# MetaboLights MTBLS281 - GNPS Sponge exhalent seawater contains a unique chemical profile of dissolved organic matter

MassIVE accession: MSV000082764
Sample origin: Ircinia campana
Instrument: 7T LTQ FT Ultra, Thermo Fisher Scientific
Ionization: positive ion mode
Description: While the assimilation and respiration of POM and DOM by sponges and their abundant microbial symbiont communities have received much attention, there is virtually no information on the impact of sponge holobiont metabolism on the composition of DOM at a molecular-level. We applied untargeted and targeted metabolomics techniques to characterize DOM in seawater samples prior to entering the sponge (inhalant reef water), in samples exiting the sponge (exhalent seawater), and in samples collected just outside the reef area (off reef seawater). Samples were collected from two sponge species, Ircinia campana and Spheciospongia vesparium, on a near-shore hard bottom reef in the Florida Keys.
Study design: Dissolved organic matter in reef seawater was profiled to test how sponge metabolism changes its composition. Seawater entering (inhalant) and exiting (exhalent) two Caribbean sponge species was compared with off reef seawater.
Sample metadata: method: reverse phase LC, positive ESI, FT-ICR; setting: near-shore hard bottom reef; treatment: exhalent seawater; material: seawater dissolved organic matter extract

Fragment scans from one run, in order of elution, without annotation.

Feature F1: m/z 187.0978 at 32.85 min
data = {92.9534: 5, 102.9189: 13, 107.0322: 5, 119.8731: 5, 131.1157: 7, 132.9991: 6, 135.9186: 4, 140.9275: 12, 144.0975: 15, 146.1108: 37, 147.0116: 26, 150.9561: 10, 152.0388: 5, 157.1396: 11, 157.9855: 10, 159.1042: 100, 160.0721: 76, 169.1303: 28, 170.0182: 12, 172.1966: 13}

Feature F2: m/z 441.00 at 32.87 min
data = {137.1325: 15, 161.0000: 5, 186.1579: 21, 265.1106: 13, 277.9674: 16, 280.1516: 32, 287.2886: 12, 290.1906: 13, 308.0654: 37, 321.1296: 20, 350.9462: 9, 353.1232: 15, 376.3907: 42, 392.8909: 12, 394.4042: 21, 395.3000: 17, 397.3159: 36, 398.4504: 17, 412.2187: 14, 413.1006: 32, 414.1161: 58, 423.3320: 100}

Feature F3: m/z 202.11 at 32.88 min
data = {79.9557: 5, 119.9073: 5, 130.9944: 9, 133.0370: 4, 133.9189: 12, 135.1660: 6, 144.0924: 6, 146.1877: 19, 156.1615: 4, 159.1432: 12, 160.0449: 44, 161.1267: 48, 174.0271: 42, 174.9716: 100, 183.8308: 18, 185.1875: 16, 187.0762: 26, 188.0431: 4}

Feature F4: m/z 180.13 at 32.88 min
data = {80.9853: 5, 82.9663: 3, 95.0859: 7, 97.0054: 7, 98.0089: 8, 98.9031: 14, 109.9167: 4, 112.0519: 4, 113.0379: 8, 121.0903: 8, 133.9888: 30, 135.8967: 17, 137.0887: 71, 138.0345: 63, 138.9868: 100, 144.8404: 5, 150.1968: 3, 152.0035: 54, 153.0221: 26, 162.1144: 52, 163.0556: 40, 165.0261: 25}

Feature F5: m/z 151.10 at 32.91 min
data = {68.8852: 8, 81.0622: 13, 83.0176: 5, 91.0885: 5, 94.0019: 7, 95.0264: 25, 105.0004: 8, 106.8946: 6, 108.8778: 35, 109.9698: 70, 110.9148: 100, 118.9080: 11, 121.0151: 5, 122.0497: 7, 122.9608: 82, 123.9341: 58, 133.1027: 28, 133.8677: 36}

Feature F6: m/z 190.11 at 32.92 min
data = {90.0865: 7, 98.0081: 5, 111.0570: 28, 119.8960: 9, 121.0206: 11, 121.8649: 5, 123.9262: 6, 126.8322: 5, 133.0055: 6, 135.8883: 10, 137.0172: 4, 144.0584: 8, 147.0385: 16, 148.0988: 36, 148.9567: 100, 150.0600: 29, 161.0485: 30, 162.1481: 65, 163.1792: 56, 172.9975: 75, 174.1508: 6, 175.2247: 14}

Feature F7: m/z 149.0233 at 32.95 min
data = {67.0124: 4, 81.1119: 12, 83.0656: 3, 93.0387: 30, 94.9093: 5, 105.0169: 3, 105.9280: 12, 106.9637: 38, 108.0174: 25, 109.0778: 10, 119.9845: 7, 120.9946: 100, 122.1358: 74, 133.0045: 11}

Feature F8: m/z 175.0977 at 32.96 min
data = {103.0911: 4, 105.0254: 9, 107.0243: 15, 109.0767: 6, 110.8709: 4, 117.9051: 5, 119.1115: 14, 131.9300: 4, 132.9926: 100, 134.1100: 87, 135.0404: 14, 146.9663: 86, 148.0490: 67, 156.9068: 21, 157.8869: 29, 159.8806: 5}

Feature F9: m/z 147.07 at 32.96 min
data = {90.9753: 7, 92.9943: 7, 95.0078: 7, 102.8754: 6, 105.9532: 41, 106.9556: 5, 117.0878: 5, 119.0582: 100, 120.0784: 67, 129.0031: 8, 129.8389: 12}

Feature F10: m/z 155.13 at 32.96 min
data = {71.9820: 10, 74.0828: 13, 80.8838: 8, 83.0362: 8, 92.9495: 8, 95.0013: 40, 97.1231: 13, 97.9184: 10, 98.8939: 18, 100.0297: 11, 108.8851: 70, 110.9035: 38, 111.9036: 56, 112.8874: 22, 114.0561: 100, 126.1242: 14, 127.0763: 81, 137.0081: 65, 138.0186: 12, 139.8806: 7}

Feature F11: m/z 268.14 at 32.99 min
data = {209.1894: 3, 212.0295: 100, 223.1600: 4, 226.1306: 4, 227.0864: 4, 240.2161: 5, 241.0671: 11, 252.1555: 5, 252.9388: 4}

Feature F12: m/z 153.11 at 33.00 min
data = {71.8799: 4, 82.0379: 5, 83.1041: 9, 86.0062: 5, 95.0394: 5, 97.1353: 6, 108.0694: 5, 109.0600: 12, 109.9576: 78, 110.9863: 100, 112.0078: 92, 124.8801: 40, 125.9881: 60, 134.8853: 71, 136.0051: 59, 137.8172: 5}
